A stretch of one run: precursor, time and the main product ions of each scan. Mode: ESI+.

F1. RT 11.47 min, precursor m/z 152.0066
63.9805, Intensität 108
87.9770, Intensität 1000
88.0043, Intensität 654
97.0095, Intensität 283

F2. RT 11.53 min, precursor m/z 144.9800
62.9294, Intensität 174
103.9555, Intensität 131
121.9661, Intensität 1000
144.9820, Intensität 41

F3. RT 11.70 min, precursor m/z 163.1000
99.9371, Intensität 30
122.0712, Intensität 161
123.0791, Intensität 38
140.0822, Intensität 40
163.0979, Intensität 1000

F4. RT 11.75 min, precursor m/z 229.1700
89.0968, Intensität 16
148.0869, Intensität 76
188.0927, Intensität 18
211.1259, Intensität 187
229.1703, Intensität 1000

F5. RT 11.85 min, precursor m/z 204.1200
71.9403, Intensität 20
72.9373, Intensität 73
90.9474, Intensität 27
111.9683, Intensität 13
112.9667, Intensität 101
113.9637, Intensität 1000
121.9567, Intensität 18
122.0713, Intensität 20
130.9774, Intensität 27
131.9742, Intensität 356
154.9902, Intensität 69
162.1028, Intensität 11
163.0980, Intensität 14
187.0980, Intensität 13

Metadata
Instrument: Q Exactive
This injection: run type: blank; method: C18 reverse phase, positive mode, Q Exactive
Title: CMI - SEED - Cecum Metabolomics
